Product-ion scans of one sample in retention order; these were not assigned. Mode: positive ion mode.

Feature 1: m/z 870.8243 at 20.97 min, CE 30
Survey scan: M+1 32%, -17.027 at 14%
#mass|Relative intensity [%]
119.1770|90
166.8639|100
353.6141|94
499.8911|85

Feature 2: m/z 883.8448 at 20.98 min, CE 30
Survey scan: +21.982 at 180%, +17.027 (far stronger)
#mass|Relative intensity [%]
95.0852|82
109.1007|77
123.1167|79
289.2556|100
601.5214|84

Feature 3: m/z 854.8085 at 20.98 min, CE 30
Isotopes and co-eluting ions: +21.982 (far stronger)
#mass|Relative intensity [%]
114.8357|100
253.5965|100

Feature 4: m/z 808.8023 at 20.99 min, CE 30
#mass|Relative intensity [%]
184.8232|60
506.9948|54
523.4725|100
535.4716|61
563.5068|67
792.6448|57

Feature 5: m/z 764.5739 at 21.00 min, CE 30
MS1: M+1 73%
#mass|Relative intensity [%]
102.1275|100

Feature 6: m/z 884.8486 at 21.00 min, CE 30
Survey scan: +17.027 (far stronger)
#mass|Relative intensity [%]
95.0855|100
161.1322|80
289.2516|95
294.0323|73
602.5291|94

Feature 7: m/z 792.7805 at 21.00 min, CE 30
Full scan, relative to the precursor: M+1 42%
#mass|Relative intensity [%]
102.1278|100
416.7825|36
431.8714|50
688.7255|44

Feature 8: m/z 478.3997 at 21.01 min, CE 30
#mass|Relative intensity [%]
88.1119|100

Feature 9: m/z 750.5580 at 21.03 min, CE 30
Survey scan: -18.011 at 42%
#mass|Relative intensity [%]
88.1119|100

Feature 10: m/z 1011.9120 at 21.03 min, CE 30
#mass|Relative intensity [%]
126.2551|100
128.9285|85
759.3564|87

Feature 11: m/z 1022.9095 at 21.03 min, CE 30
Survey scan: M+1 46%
#mass|Relative intensity [%]
193.8145|100
198.7984|88
492.9384|98
690.3483|95

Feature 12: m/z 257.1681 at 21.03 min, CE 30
#mass|Relative intensity [%]
60.9864|14
91.8747|15
170.8670|13
175.0890|30
235.7378|15
257.1671|100

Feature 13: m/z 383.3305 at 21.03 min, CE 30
#mass|Relative intensity [%]
55.3602|16
102.1281|22
105.1786|15
105.3290|17
110.0868|14
129.4298|17
353.5199|17
383.3332|100

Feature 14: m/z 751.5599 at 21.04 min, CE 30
#mass|Relative intensity [%]
88.1119|100
88.2515|5
89.1154|11
501.2195|6

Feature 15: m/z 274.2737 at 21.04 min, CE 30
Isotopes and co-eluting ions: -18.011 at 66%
#mass|Relative intensity [%]
52.1301|15
62.3864|17
62.4816|18
88.5049|18
127.1810|20
150.9198|16
153.7223|15
274.2735|100

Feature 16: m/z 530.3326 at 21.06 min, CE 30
#mass|Relative intensity [%]
71.0113|27
88.1122|100
102.1272|50
326.7238|27
517.1752|29

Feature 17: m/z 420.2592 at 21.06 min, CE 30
#mass|Relative intensity [%]
60.7731|26
88.1122|100
89.4638|29
99.1467|27
102.1271|44
145.2671|35
168.5582|26
271.6013|26

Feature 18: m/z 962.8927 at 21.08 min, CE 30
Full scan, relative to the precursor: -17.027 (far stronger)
#mass|Relative intensity [%]
102.1276|100
103.1312|22
189.2132|14
254.7500|11
265.7216|13
647.9680|12
650.6047|15

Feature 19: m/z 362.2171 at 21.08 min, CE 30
#mass|Relative intensity [%]
61.8795|46
73.3405|49
88.1119|100
136.9155|43
151.3613|50
247.1442|48

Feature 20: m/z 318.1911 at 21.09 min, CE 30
#mass|Relative intensity [%]
153.0018|85
157.1594|97
178.9329|94
259.2883|100

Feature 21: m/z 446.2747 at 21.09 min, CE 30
#mass|Relative intensity [%]
68.0953|22
88.1119|100
102.1276|42
337.8173|20

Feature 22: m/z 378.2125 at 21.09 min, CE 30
#mass|Relative intensity [%]
102.1273|100
108.0684|74
230.0871|77
270.9338|79
293.9002|66

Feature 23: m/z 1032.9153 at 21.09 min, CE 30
#mass|Relative intensity [%]
137.9184|61
154.9829|63
486.1375|65
747.6606|100

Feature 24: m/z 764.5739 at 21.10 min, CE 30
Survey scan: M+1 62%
#mass|Relative intensity [%]
102.1275|100

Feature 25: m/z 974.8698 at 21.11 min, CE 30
#mass|Relative intensity [%]
102.1274|100
103.1308|16

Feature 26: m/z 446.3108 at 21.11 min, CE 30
#mass|Relative intensity [%]
53.5370|23
88.1117|100
89.1913|19
92.7238|18
102.1277|58
127.7242|20

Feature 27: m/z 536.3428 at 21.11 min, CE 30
#mass|Relative intensity [%]
88.1120|100
102.1277|84
160.1952|35
188.0450|34
462.5305|38

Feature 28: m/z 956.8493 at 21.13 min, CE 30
#mass|Relative intensity [%]
156.1126|87
416.8679|89
481.2506|100
723.8832|87

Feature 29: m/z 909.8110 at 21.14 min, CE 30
#mass|Relative intensity [%]
102.1275|100
246.1218|16
336.6609|20
513.8625|17
845.8117|18

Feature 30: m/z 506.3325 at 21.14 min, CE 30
#mass|Relative intensity [%]
88.1119|100
100.9608|13
102.1273|30
117.0191|13

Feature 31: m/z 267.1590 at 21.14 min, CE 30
#mass|Relative intensity [%]
61.8971|81
102.1273|100
104.0682|77
165.0210|69

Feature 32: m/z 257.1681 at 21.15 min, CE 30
#mass|Relative intensity [%]
175.0901|12
188.8546|8
257.1682|100

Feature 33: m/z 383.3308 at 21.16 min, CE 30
#mass|Relative intensity [%]
79.0476|12
88.1119|13
169.2087|12
219.2611|14
383.3310|100

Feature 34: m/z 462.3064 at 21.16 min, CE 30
#mass|Relative intensity [%]
88.1119|100
102.1277|64
367.1894|37

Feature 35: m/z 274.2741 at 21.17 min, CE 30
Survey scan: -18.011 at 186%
#mass|Relative intensity [%]
53.3895|12
92.5487|15
94.7606|15
225.3648|12
274.2748|100

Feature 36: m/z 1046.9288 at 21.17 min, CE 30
#mass|Relative intensity [%]
113.2219|99
171.4984|88
318.6957|96
415.6936|96
935.0379|100

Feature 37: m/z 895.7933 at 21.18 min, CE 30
#mass|Relative intensity [%]
95.0855|73
97.1009|80
109.1008|100
258.0913|71
593.5510|80
605.5466|91
610.4846|75
613.5184|78
626.5222|66

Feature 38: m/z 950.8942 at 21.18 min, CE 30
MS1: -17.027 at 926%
#mass|Relative intensity [%]
102.1275|100
103.1305|19
346.6770|15
657.4978|17
776.2914|16

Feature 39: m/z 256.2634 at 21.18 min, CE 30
#mass|Relative intensity [%]
85.8639|9
107.0868|11
194.0095|14
256.2639|100

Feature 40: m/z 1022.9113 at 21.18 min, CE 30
#mass|Relative intensity [%]
182.2668|100
322.1378|86
363.5083|85
652.1475|98
705.1052|86

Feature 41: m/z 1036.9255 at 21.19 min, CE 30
#mass|Relative intensity [%]
164.4120|77
166.7369|90
560.7716|100
562.8172|90
655.1373|93

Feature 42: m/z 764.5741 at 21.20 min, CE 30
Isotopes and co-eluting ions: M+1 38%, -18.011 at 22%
#mass|Relative intensity [%]
102.1276|100

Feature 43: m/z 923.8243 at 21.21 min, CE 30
#mass|Relative intensity [%]
102.1276|100
110.7849|32
167.1439|34
235.9978|29

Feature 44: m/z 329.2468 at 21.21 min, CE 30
#mass|Relative intensity [%]
55.5291|14
75.7634|15
79.5390|14
81.7735|14
88.1121|27
99.3062|16
102.1272|100
112.8928|16
114.4702|18
151.5992|19
204.4793|15

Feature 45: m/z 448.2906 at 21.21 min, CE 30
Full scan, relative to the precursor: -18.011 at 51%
#mass|Relative intensity [%]
52.2346|29
84.3791|26
88.1121|100
88.7142|26
102.1277|72
245.4415|28

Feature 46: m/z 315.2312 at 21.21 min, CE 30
#mass|Relative intensity [%]
69.5691|21
73.7837|23
88.1119|100
97.0325|18
149.2537|20
204.8767|24

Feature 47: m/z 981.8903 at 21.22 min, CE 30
#mass|Relative intensity [%]
121.5837|88
158.7471|91
160.8378|100
169.3877|92
173.6982|85
300.2859|90
564.8592|90

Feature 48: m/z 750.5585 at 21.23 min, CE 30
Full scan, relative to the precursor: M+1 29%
#mass|Relative intensity [%]
88.1119|100
283.2643|9

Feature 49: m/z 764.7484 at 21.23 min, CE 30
#mass|Relative intensity [%]
102.1275|100

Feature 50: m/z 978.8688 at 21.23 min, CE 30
#mass|Relative intensity [%]
103.8685|68
111.0437|76
298.7812|70
458.9674|68
586.8670|68
659.5969|100
971.8854|64

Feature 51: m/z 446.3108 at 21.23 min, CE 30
#mass|Relative intensity [%]
88.1122|100
88.5286|20
102.1274|29

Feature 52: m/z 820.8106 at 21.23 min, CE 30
#mass|Relative intensity [%]
91.4531|98
127.6935|94
162.1027|90
363.8471|100
578.7437|100

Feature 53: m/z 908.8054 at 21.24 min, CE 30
#mass|Relative intensity [%]
95.0853|47
100.9756|80
339.2848|42
590.5303|37
603.5337|48
612.5078|100
618.5566|36
640.5314|49

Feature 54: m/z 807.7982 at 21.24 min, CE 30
#mass|Relative intensity [%]
124.8785|100
332.6811|87
634.9912|100
649.7483|84

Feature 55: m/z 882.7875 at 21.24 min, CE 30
#mass|Relative intensity [%]
95.0857|100
97.1021|62
130.9412|47

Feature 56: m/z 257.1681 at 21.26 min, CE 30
#mass|Relative intensity [%]
78.5280|11
114.6645|10
157.6416|11
175.0901|16
257.1684|100

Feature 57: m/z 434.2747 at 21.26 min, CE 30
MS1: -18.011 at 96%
#mass|Relative intensity [%]
88.1119|100
102.1274|29
211.2193|28
278.2533|29
298.1846|27

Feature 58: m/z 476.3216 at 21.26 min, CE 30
#mass|Relative intensity [%]
53.0419|28
88.1120|100
89.0259|35
100.8616|30
100.9120|32
102.1276|47
170.1747|36
414.0613|32

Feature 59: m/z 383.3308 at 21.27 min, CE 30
#mass|Relative intensity [%]
51.6843|15
60.3682|14
87.3699|16
152.9965|17
383.3303|100

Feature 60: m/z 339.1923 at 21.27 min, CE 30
#mass|Relative intensity [%]
54.1346|36
64.4153|36
87.5361|32
99.8043|39
102.1278|100
104.6147|33
148.9148|36

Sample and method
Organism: Caenorhabditis elegans
Mass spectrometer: Thermo Orbitrap ID-X Tribrid
Medium: NGM plates with OP50, 51 mM NaCl
Method: positive mode lipidomics, C18
Material: whole worms (day 1 adults)
Genotype: osm-8(dr170) mutant
Time: day 1 adult
Run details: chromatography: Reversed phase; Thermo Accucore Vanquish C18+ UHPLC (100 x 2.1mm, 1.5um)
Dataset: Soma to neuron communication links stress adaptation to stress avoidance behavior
